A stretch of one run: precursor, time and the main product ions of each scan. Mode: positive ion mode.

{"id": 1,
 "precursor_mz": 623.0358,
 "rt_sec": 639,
 "m_z": [269.9405,274.9319,289.9419,290.9275,291.9397,311.9501,331.9534,351.9605,352.9422,353.9546,373.9673,391.9742,393.9696,395.9682,413.9767,415.9711,455.9875,457.9804,475.9944,477.9878,478.9742,540.0058,541.0117,558.0174,559.0201,623.0325],
 "intensity": [0.04,0.04,0.05,0.04,0.04,0.03,0.12,0.08,0.03,0.04,0.04,0.03,0.16,0.04,0.11,0.14,0.20,0.05,0.21,0.41,0.03,1.00,0.11,0.27,0.03,0.92]}

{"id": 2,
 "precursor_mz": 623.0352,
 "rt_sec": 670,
 "m_z": [289.9423,291.9362,331.9568,333.9495,351.9609,391.9718,393.9693,413.9743,415.9738,455.9882,457.9835,475.9940,477.9885,478.9764,540.0065,541.0089,558.0185,559.0146,623.0315],
 "intensity": [0.04,0.04,0.10,0.05,0.09,0.04,0.22,0.12,0.13,0.17,0.06,0.19,0.37,0.04,1.00,0.13,0.43,0.04,0.99]}

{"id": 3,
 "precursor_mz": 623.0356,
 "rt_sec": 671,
 "m_z": [269.9393,287.9467,289.9445,290.9255,291.9380,309.9527,311.9513,331.9534,333.9487,351.9579,393.9701,413.9748,415.9717,455.9859,456.9904,457.9835,475.9973,476.9971,477.9877,540.0057,541.0054,558.0149,559.0199,623.0319],
 "intensity": [0.06,0.05,0.07,0.04,0.05,0.04,0.04,0.15,0.05,0.08,0.23,0.15,0.13,0.22,0.04,0.06,0.22,0.04,0.41,1.00,0.09,0.29,0.06,0.93]}

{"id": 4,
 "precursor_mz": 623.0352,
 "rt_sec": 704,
 "m_z": [90.9764,158.9680,227.9193,227.9908,267.9432,268.9730,284.1658,287.9610,329.9487,336.9415,393.9697,413.9837,415.9763,416.9557,455.9887,477.9903,478.9949,496.7743,540.0062,540.9999,558.0065,621.4097,623.0334],
 "intensity": [0.11,0.09,0.10,0.09,0.12,0.09,0.10,0.10,0.15,0.11,0.16,0.13,0.20,0.13,0.22,0.38,0.18,0.09,1.00,0.11,0.21,0.12,0.50]}

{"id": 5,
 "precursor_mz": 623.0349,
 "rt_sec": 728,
 "m_z": [107.9671,148.0356,158.9732,216.9249,216.9724,219.1032,226.9583,311.9438,349.9573,351.9597,393.9721,477.9893,478.9885,540.0018,558.0170,621.5256],
 "intensity": [0.32,0.32,1.00,0.61,0.30,0.31,0.46,0.40,0.34,0.38,0.56,0.97,0.40,0.48,0.34,0.37]}

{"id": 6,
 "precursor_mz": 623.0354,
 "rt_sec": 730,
 "m_z": [90.9729,135.0051,158.9622,216.9244,226.9534,332.9338,416.1970,475.9954,539.9985,558.0236,623.0323],
 "intensity": [0.33,0.46,0.23,0.55,0.51,0.27,0.28,0.31,1.00,0.97,0.97]}

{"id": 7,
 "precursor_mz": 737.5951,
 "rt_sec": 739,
 "m_z": [135.0027,158.0105,162.0508,226.9474,270.9666,466.9723,737.5894],
 "intensity": [0.05,0.06,0.07,0.14,0.07,0.06,1.00]}

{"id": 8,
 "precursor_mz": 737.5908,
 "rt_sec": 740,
 "m_z": [158.9679,227.9536,398.1124,468.9904,737.5847],
 "intensity": [0.05,0.05,0.04,0.04,1.00]}

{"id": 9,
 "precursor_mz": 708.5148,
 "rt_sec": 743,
 "m_z": [162.0547,176.0635,230.0347,234.9909,270.9835,363.1632,383.1431,439.2015,440.1975,495.2625,496.2681,497.2679,551.3257,552.3327,553.3398,607.3914,608.3934,609.4017,663.4557,664.4590,665.4587],
 "intensity": [0.04,0.07,0.05,0.05,0.04,0.06,0.04,0.15,0.07,0.75,0.28,0.07,0.87,0.42,0.07,1.00,0.52,0.11,0.54,0.24,0.09]}

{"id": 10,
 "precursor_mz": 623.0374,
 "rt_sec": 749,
 "m_z": [147.0046,190.9262,208.9847,226.9544,290.9120,290.9495,373.9647,477.9948,541.0134,558.0108,559.0346,623.0401],
 "intensity": [0.46,0.25,0.30,0.37,0.25,0.29,0.42,0.50,0.40,0.32,0.27,1.00]}

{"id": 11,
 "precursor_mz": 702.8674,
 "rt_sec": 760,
 "m_z": [158.9645,226.9530,227.9595,294.9436,297.0606,362.9251],
 "intensity": [0.20,1.00,0.06,0.15,0.05,0.16]}

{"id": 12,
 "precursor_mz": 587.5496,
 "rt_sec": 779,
 "m_z": [148.9847,159.9642,163.0319,177.0159,419.1999,587.5446],
 "intensity": [0.05,0.05,0.07,0.09,0.06,1.00]}

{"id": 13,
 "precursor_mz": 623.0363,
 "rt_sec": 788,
 "m_z": [107.9474,203.0168,216.9234,226.9762,227.9518,242.8484,284.9059,289.9393,311.9581,331.9538,391.9701,392.9784,417.0028,455.9918,475.9992,477.9805,540.0082,541.0050,558.0116,621.3703,623.0305],
 "intensity": [0.07,0.07,0.14,0.10,0.08,0.07,0.07,0.10,0.08,0.07,0.07,0.08,0.08,0.09,0.14,0.13,0.51,0.24,0.42,0.06,1.00]}

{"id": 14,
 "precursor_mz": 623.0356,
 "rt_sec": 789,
 "m_z": [80.9485,158.9612,170.0292,200.9528,204.9767,216.9160,218.9223,269.9393,278.0709,284.8036,289.9444,290.0039,290.9299,291.9370,306.9358,314.9638,327.9716,329.9543,331.9592,332.9657,349.9841,351.9611,353.9568,371.9618,373.9641,393.9698,415.9742,455.9877,457.9914,476.0004,477.9886,540.0097,541.0041,558.0203,559.0162,623.0297],
 "intensity": [0.06,0.09,0.06,0.06,0.08,0.13,0.06,0.11,0.06,0.06,0.29,0.07,0.07,0.12,0.06,0.08,0.06,0.07,0.15,0.06,0.06,0.10,0.07,0.11,0.10,0.36,0.29,0.15,0.09,0.32,0.49,1.00,0.07,0.38,0.07,0.75]}

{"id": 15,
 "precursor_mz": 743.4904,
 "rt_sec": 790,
 "m_z": [176.9936,195.0047,196.0155,198.9682,200.9565,208.8967,216.9269,226.9509,243.9485,270.9274,274.8873,420.8229,549.4905,587.5336,743.4860],
 "intensity": [0.09,1.00,0.06,0.05,0.09,0.05,0.09,0.18,0.05,0.05,0.06,0.05,0.14,0.05,0.11]}

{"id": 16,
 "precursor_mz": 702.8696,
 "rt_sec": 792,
 "m_z": [90.9749,158.9637,169.1639,200.9475,216.9175,226.9518,228.9579,291.9039,294.9460,362.8652,362.9270,420.8759,430.9160,431.9176,498.9100,560.5162,566.9049,589.8218],
 "intensity": [0.02,0.15,0.02,0.03,0.02,1.00,0.03,0.05,0.07,0.02,0.15,0.02,0.14,0.03,0.02,0.02,0.02,0.02]}

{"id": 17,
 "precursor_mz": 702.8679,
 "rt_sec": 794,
 "m_z": [90.9728,158.9648,226.9513,227.9560,254.9806,294.9389,348.2875,362.9251,430.9095,560.4739,561.5010,566.9016,659.4949,661.0748],
 "intensity": [0.02,0.18,1.00,0.06,0.02,0.08,0.02,0.16,0.12,0.02,0.02,0.02,0.02,0.02]}

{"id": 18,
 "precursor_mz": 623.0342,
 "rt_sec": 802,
 "m_z": [289.9456,292.9151,331.9495,351.9555,373.9679,393.9677,413.9763,415.9751,416.9705,455.9875,457.9828,475.9962,477.9914,540.0062,541.0047,558.0100,623.0331],
 "intensity": [0.05,0.03,0.08,0.04,0.06,0.13,0.07,0.09,0.05,0.16,0.05,0.17,0.27,0.77,0.08,0.21,1.00]}

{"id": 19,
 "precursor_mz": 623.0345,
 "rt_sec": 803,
 "m_z": [125.9912,204.9748,287.9473,289.9401,290.9241,329.9580,331.9532,332.9344,333.9475,349.9607,351.9596,354.9443,373.9626,393.9718,395.9627,413.9775,414.9659,415.9709,455.9868,457.9868,475.9951,476.9932,477.9889,478.9847,493.9993,540.0037,541.0049,558.0136,623.0312],
 "intensity": [0.05,0.03,0.04,0.05,0.04,0.03,0.09,0.03,0.05,0.03,0.06,0.04,0.03,0.16,0.06,0.13,0.04,0.11,0.18,0.08,0.15,0.04,0.34,0.05,0.04,0.85,0.13,0.27,1.00]}

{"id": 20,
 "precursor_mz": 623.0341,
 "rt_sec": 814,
 "m_z": [125.9920,269.9371,289.9446,290.9283,291.9409,329.9582,331.9564,333.9490,351.9580,393.9709,395.9680,413.9781,415.9730,416.9661,455.9872,457.9844,475.9927,477.9909,478.9899,540.0069,541.0122,558.0171,623.0321],
 "intensity": [0.04,0.04,0.07,0.05,0.05,0.04,0.11,0.04,0.07,0.24,0.05,0.13,0.13,0.04,0.17,0.06,0.19,0.37,0.05,1.00,0.14,0.33,0.92]}

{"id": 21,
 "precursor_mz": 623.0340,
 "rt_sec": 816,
 "m_z": [289.9433,290.9265,331.9536,351.9589,353.9549,393.9709,413.9777,415.9729,455.9862,457.9795,475.9935,477.9893,540.0059,541.0110,558.0165,559.0249,623.0330],
 "intensity": [0.04,0.04,0.08,0.06,0.05,0.20,0.14,0.13,0.20,0.07,0.18,0.33,0.87,0.11,0.30,0.04,1.00]}

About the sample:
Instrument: maXis
Time: 3 h
Treatment: Cholic acid
Setting: bioreactor
Dataset: Bile Acid Bioreactor Samples
MassIVE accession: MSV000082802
